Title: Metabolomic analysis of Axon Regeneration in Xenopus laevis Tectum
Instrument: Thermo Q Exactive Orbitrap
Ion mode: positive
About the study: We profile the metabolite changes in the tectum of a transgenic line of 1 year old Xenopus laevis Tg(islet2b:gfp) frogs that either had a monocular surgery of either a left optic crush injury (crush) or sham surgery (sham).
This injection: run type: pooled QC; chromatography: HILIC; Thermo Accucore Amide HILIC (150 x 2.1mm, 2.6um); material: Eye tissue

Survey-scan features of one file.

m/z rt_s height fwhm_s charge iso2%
745.591 197 3.0e5 20 - -
81.393 198 2.0e5 4 - -
81.617 198 6.5e4 18 - -
106.046 198 3.8e4 6 - -
95.062 200 1.4e5 10 - -
594.374 201 6.5e4 29 - -
720.552 201 4.8e4 13 - -
274.273 201 4.0e4 9 - -
83.056 202 1.7e5 12 - -
200.165 203 4.4e5 23 - -
650.437 203 3.6e5 25 1 -
772.619 203 2.7e5 18 1 -
142.159 203 2.0e5 26 - -
757.555 203 1.5e5 16 - -
82.955 203 1.1e5 25 - -
140.143 203 9.5e4 38 - -
648.421 203 9.1e4 26 - -
634.406 203 8.3e4 16 - -
676.453 203 7.6e4 16 - -
742.572 203 7.0e4 16 - -
690.541 203 6.7e4 21 - -
84.731 203 6.4e4 25 - -
81.505 204 3.6e5 19 - -
84.620 204 3.5e5 18 - -
746.568 204 3.3e5 17 1 -
716.556 204 3.2e5 18 1 -
555.352 204 2.4e5 24 2 -
622.406 204 2.2e5 23 1 -
780.515 204 1.3e5 17 - -
81.504 204 1.1e5 17 - -
81.618 204 1.1e5 10 - -
84.619 204 9.6e4 17 - -
772.582 204 8.8e4 25 - -
81.617 204 8.5e4 22 - -
674.437 204 8.1e4 22 - -
714.468 204 7.6e4 23 - -
678.468 204 6.2e4 19 - -
86.838 204 5.6e4 9 - -
578.368 204 5.4e4 18 - -
81.729 204 4.6e4 8 - -
150.091 206 3.8e4 12 - -
138.112 208 3.9e4 13 - -
115.050 208 2.9e4 7 - -
83.059 209 4.0e5 12 - -
83.058 209 8.3e4 15 - -
178.133 209 6.8e4 18 - -
184.169 209 6.2e4 49 - -
266.195 209 5.7e4 9 - -
259.143 209 5.1e4 26 - -
160.133 209 4.2e4 6 - -
252.180 209 4.2e4 13 - -
179.040 211 7.6e4 25 - -
110.096 211 5.1e4 7 - -
710.947 211 4.7e4 4 - -
881.513 212 2.2e5 28 - -
577.365 213 3.0e5 23 2 -
83.056 213 1.4e5 8 - -
330.299 214 5.3e4 36 - -
141.113 214 3.5e4 15 - -
464.312 215 1.7e5 24 - -
580.359 215 6.5e4 44 - -
357.346 215 6.2e4 20 - -
636.458 215 5.9e4 23 - -
504.307 215 5.5e4 24 - -
880.509 216 4.7e5 21 - -
599.378 216 4.0e5 15 2 -
195.149 216 3.9e5 6 - -
155.117 216 3.5e5 41 - -
480.307 216 3.5e5 24 - -
118.086 216 3.3e5 6 - -
378.197 216 2.3e5 7 1 -
528.307 216 1.9e5 28 1 -
249.224 216 1.8e5 26 - -
210.148 216 1.8e5 21 - -
236.150 216 1.6e5 7 - -
101.107 216 1.3e5 52 - -
181.133 216 1.2e5 7 - -
216.195 216 1.1e5 5 - -
478.291 216 9.1e4 25 - -
245.128 216 7.1e4 20 - -
215.125 216 7.0e4 36 - -
555.362 216 6.8e4 20 - -
608.383 216 6.8e4 7 - -
309.245 216 6.5e4 29 - -
167.154 216 6.0e4 36 - -
177.088 216 5.6e4 8 - -
197.128 216 4.8e4 9 - -
106.046 216 4.5e4 14 - -
176.091 216 3.7e4 15 - -
882.525 217 1.4e5 23 1 -
540.328 217 5.7e4 8 - -
123.091 217 5.5e4 8 - -
88.112 220 1.8e5 44 - -
184.073 220 1.1e5 12 - -
606.367 220 8.9e4 39 2 -
99.055 220 5.5e4 25 - -
454.291 222 2.1e5 18 - -
628.381 222 1.2e5 16 - -
481.310 222 1.2e5 23 - -
584.354 222 1.0e5 20 2 -
303.291 222 9.3e4 22 - -
703.572 222 7.4e4 21 - -
100.114 222 7.3e4 23 - -
335.245 222 7.0e4 9 - -
483.326 222 6.0e4 20 - -
131.118 222 5.2e4 38 - -
312.216 222 5.2e4 15 - -
252.180 222 5.0e4 9 - -
225.159 222 4.9e4 8 - -
177.043 223 5.6e4 16 - -
157.133 224 8.0e4 74 - -
530.322 224 5.3e4 27 - -
176.128 224 3.9e4 8 - -
500.239 224 3.8e4 12 - -
143.117 225 3.0e5 32 - -
482.322 225 2.1e5 18 - -
144.138 225 1.8e5 17 - -
127.086 225 1.3e5 65 - -
153.138 225 1.1e5 22 - -
343.294 225 9.6e4 22 - -
452.275 225 9.5e4 22 - -
650.394 225 8.5e4 37 2 -
210.159 225 8.2e4 21 - -
128.143 225 8.1e4 14 - -
562.341 225 6.9e4 22 - -
628.882 225 5.8e4 25 - -
570.354 226 2.5e5 17 1 -
184.073 226 1.9e5 10 - -
127.123 226 1.9e5 23 - -
508.324 226 1.7e5 20 - -
836.540 226 1.2e5 16 1 -
493.649 226 9.7e4 13 3 -
226.128 226 8.5e4 73 - -
688.935 226 6.7e4 23 - -
100.114 226 6.2e4 8 - -
648.421 226 5.1e4 6 - -
572.369 226 4.6e4 9 - -
508.993 227 7.7e4 9 - -
524.369 229 4.6e5 28 1 -
523.335 229 1.9e5 25 - -
508.338 229 1.3e5 27 - -
492.307 229 1.2e5 24 - -
546.353 229 1.1e5 22 - -
754.973 229 8.5e4 28 - -
821.012 229 7.6e4 22 - -
518.322 229 6.9e4 23 - -
525.362 229 6.5e4 9 - -
116.143 229 5.4e4 19 - -
83.040 229 4.2e4 6 - -
154.122 232 4.1e4 7 - -
165.025 233 4.7e4 4 - -
76.076 233 4.2e4 23 - -
178.107 233 4.0e4 8 - -
73.085 233 3.1e4 7 - -
140.107 234 4.9e4 13 - -
126.091 234 4.5e4 10 - -
522.999 236 2.0e5 27 - -
694.420 236 8.6e4 37 - -
103.125 236 8.3e4 28 - -
269.087 237 3.7e5 25 - -
552.350 237 2.2e5 22 3 -
567.025 237 2.1e5 23 3 -
152.056 237 2.0e5 23 - -
468.307 237 1.9e5 29 - -
523.668 237 8.6e4 30 - -
328.141 237 5.8e4 19 - -
176.128 237 4.5e4 4 - -
314.145 237 3.7e4 12 - -
776.486 238 2.4e5 27 - -
537.675 238 2.1e5 24 3 -
820.511 238 1.3e5 25 - -
508.659 238 1.3e5 12 - -
738.445 238 6.0e4 21 - -
581.701 239 2.0e5 17 - -
83.056 239 1.9e5 22 - -
294.227 239 5.6e4 43 - -
672.908 239 5.4e4 7 - -
184.144 239 5.3e4 30 - -
266.195 239 4.6e4 19 - -
204.185 240 5.5e4 22 - -
606.869 240 4.9e4 7 - -
165.138 240 4.8e4 16 - -
444.330 241 7.2e4 29 - -
554.286 241 6.1e4 19 - -
422.192 241 5.2e4 12 - -
195.098 242 1.3e5 17 - -
317.279 242 9.8e4 21 - -
166.122 242 9.5e4 31 - -
863.534 243 4.3e5 19 2 -
819.508 243 4.0e5 26 2 -
841.521 243 4.0e5 23 2 -
885.547 243 3.5e5 16 2 -
907.560 243 2.6e5 9 2 -
182.128 243 2.5e5 28 - -
582.035 243 2.3e5 18 - -
167.117 243 2.1e5 23 - -
596.376 243 1.9e5 18 3 -
929.573 243 1.8e5 20 2 -
611.051 243 1.7e5 17 3 -
952.088 243 1.5e5 4 - -
130.097 243 1.3e5 16 - -
626.061 243 1.3e5 22 - -
112.095 243 1.3e5 19 - -
567.694 243 1.3e5 23 - -
973.599 243 1.2e5 9 2 -
172.169 243 1.2e5 13 - -
554.391 243 1.2e5 10 - -
178.122 243 1.1e5 54 - -
580.406 243 1.1e5 12 - -
135.114 243 1.1e5 20 - -
716.433 243 1.0e5 8 2 -
328.232 243 1.0e5 16 - -
202.175 243 1.0e5 17 - -
640.736 243 9.6e4 21 - -
315.263 243 9.0e4 30 - -
206.174 243 9.0e4 20 - -
312.216 243 8.6e4 21 - -
776.987 243 8.1e4 31 - -
672.407 243 8.1e4 14 - -
620.390 243 7.6e4 16 - -
694.921 243 7.6e4 26 - -
670.087 243 6.9e4 5 - -
384.177 243 6.7e4 21 - -
119.120 243 6.6e4 34 - -
650.895 243 6.4e4 9 - -
203.177 243 5.7e4 6 - -
577.412 243 5.6e4 21 - -
270.090 243 5.5e4 19 - -
263.088 243 5.5e4 8 - -
660.421 243 5.0e4 10 - -
198.112 243 4.7e4 21 - -
85.040 245 5.5e4 94 - -
216.195 245 4.4e4 12 - -
206.138 246 6.6e4 55 - -
178.143 246 5.4e4 14 - -
625.727 247 1.3e5 18 - -
930.576 247 1.2e5 17 - -
640.402 247 8.9e4 20 - -
83.069 248 6.1e4 32 - -
153.102 249 3.7e5 18 - -
160.133 249 3.2e5 18 - -
135.015 249 2.9e5 14 - -
170.128 249 2.7e5 23 - -
322.240 249 2.3e5 14 - -
352.181 249 2.2e5 40 - -
109.076 249 1.9e5 30 - -
432.279 249 1.9e5 20 - -
123.092 249 1.8e5 18 - -
412.208 249 1.7e5 24 - -
165.025 249 1.6e5 13 - -
224.175 249 1.5e5 12 - -
212.152 249 1.4e5 12 - -
295.128 249 1.4e5 17 - -
582.370 249 1.2e5 19 - -
951.586 249 1.2e5 12 - -
176.139 249 1.1e5 14 - -
218.186 249 1.0e5 17 - -
572.296 249 1.0e5 17 - -
655.077 249 8.7e4 13 - -
974.602 249 8.2e4 10 - -
183.112 249 8.1e4 32 - -
152.107 249 7.9e4 42 - -
319.294 249 7.5e4 12 - -
552.375 249 7.3e4 12 - -
995.612 249 6.8e4 9 - -
669.753 249 6.4e4 16 - -
180.109 249 6.0e4 12 - -
865.038 249 6.0e4 20 - -
176.128 249 5.8e4 40 - -
546.281 249 5.7e4 17 - -
188.164 249 4.2e4 6 - -
268.175 249 4.2e4 5 - -
115.087 250 2.1e5 34 - -
524.297 250 6.9e4 17 - -
70.066 251 8.8e4 87 - -
427.244 252 1.1e5 15 - -
179.148 252 6.2e4 16 - -
615.338 252 4.3e4 7 - -
276.216 253 4.7e4 6 - -
87.056 254 1.4e5 54 - -
496.265 254 4.8e4 12 - -
655.412 254 4.5e4 16 - -
521.334 256 3.8e5 16 1 -
99.092 256 1.4e5 46 - -
135.091 256 1.2e5 13 - -
384.771 256 7.6e4 14 - -
309.245 256 7.2e4 50 - -
86.060 256 5.5e4 45 - -
301.328 256 5.4e4 17 - -
128.118 256 4.8e4 21 - -
126.066 256 4.2e4 14 - -
206.102 257 1.6e5 13 - -
441.331 257 8.8e4 19 - -
186.148 257 5.0e4 21 - -
90.055 258 6.8e4 90 - -
350.325 258 5.9e4 30 - -
89.071 258 4.5e4 6 - -
119.144 259 8.9e4 58 - -
205.143 259 8.1e4 42 - -
115.075 260 3.9e4 24 - -
237.030 261 1.7e5 19 - -
150.112 261 1.1e5 22 - -
210.138 261 1.1e5 17 - -
206.077 261 1.0e5 14 - -
170.123 261 1.0e5 15 - -
73.077 261 8.5e4 55 - -
125.071 261 8.3e4 30 - -
130.105 261 5.9e4 27 - -
227.033 261 5.9e4 15 - -
585.372 261 5.3e4 22 - -
163.122 261 5.3e4 24 - -
477.308 261 5.2e4 19 - -
314.304 261 4.6e4 5 - -
252.019 261 4.5e4 6 - -
144.102 261 4.1e4 23 - -
180.101 261 4.0e4 18 - -
181.028 262 4.6e5 14 - -
131.081 262 4.5e5 23 - -
168.113 262 4.5e5 13 - -
134.117 262 4.5e5 14 - -
208.117 262 4.3e5 24 - -
141.102 262 4.0e5 42 - -
134.081 262 3.5e5 41 - -
168.126 262 3.4e5 17 - -
485.357 262 3.1e5 19 1 -
240.180 262 3.1e5 42 - -
243.182 262 3.1e5 4 2 -
157.097 262 2.9e5 13 - -
222.054 262 2.8e5 24 - -
178.107 262 2.6e5 23 - -
199.001 262 2.0e5 32 - -
160.096 262 1.9e5 27 - -
278.066 262 1.8e5 5 2 -
200.022 262 1.8e5 16 - -
164.091 262 1.7e5 49 - -
83.056 262 1.7e5 19 - -
165.050 262 1.6e5 14 - -
169.133 262 1.6e5 14 - -
130.122 262 1.5e5 34 - -
158.117 262 1.5e5 39 - -
176.091 262 1.4e5 25 - -
225.071 262 1.3e5 18 - -
171.112 262 1.2e5 26 - -
221.169 262 1.2e5 5 - -
169.097 262 1.1e5 14 - -
326.073 262 1.0e5 8 - -
200.996 262 1.0e5 20 - -
236.129 262 1.0e5 10 - -
212.985 262 1.0e5 14 - -
358.206 262 9.8e4 13 - -
116.071 262 9.7e4 27 - -
246.169 262 9.5e4 19 - -
138.091 262 9.0e4 13 - -
254.140 262 8.7e4 19 - -
183.162 262 8.6e4 17 - -
402.232 262 8.4e4 18 - -
146.081 262 8.0e4 29 - -
211.130 262 7.7e4 21 - -
150.077 262 7.5e4 21 - -
224.185 262 7.4e4 51 - -
174.148 262 7.2e4 14 - -
126.110 262 7.0e4 16 - -
114.104 262 7.0e4 12 - -
132.138 262 6.6e4 18 - -
260.043 262 6.6e4 30 - -
154.097 262 6.6e4 26 - -
180.174 262 6.5e4 28 - -
252.180 262 6.5e4 39 - -
212.140 262 6.2e4 16 - -
238.201 262 6.1e4 13 - -
131.118 262 5.8e4 32 - -
314.180 262 5.6e4 17 - -
620.390 262 5.5e4 6 - -
252.188 262 5.5e4 77 - -
154.122 262 5.2e4 20 - -
174.112 262 5.1e4 22 - -
312.058 262 4.8e4 9 - -
137.107 262 4.4e4 20 - -
284.169 262 4.4e4 21 - -
386.237 262 4.4e4 9 - -
313.197 262 4.3e4 9 - -
83.086 262 4.3e4 18 - -
326.253 262 3.9e4 6 - -
300.277 263 7.8e4 14 - -
194.128 263 7.2e4 14 - -
298.185 263 6.3e4 30 - -
256.024 263 6.2e4 35 - -
162.076 263 6.1e4 24 - -
142.134 263 5.2e4 12 - -
342.211 263 5.1e4 21 - -
123.100 264 4.0e4 14 - -
238.027 265 3.2e5 10 - -
296.242 265 2.8e5 38 - -
208.154 265 2.3e5 117 - -
112.076 265 1.3e5 126 - -
89.098 265 6.5e4 47 - -
133.086 265 6.1e4 42 - -
257.021 265 5.8e4 9 - -
162.112 265 5.7e4 19 - -
286.309 265 5.1e4 8 - -
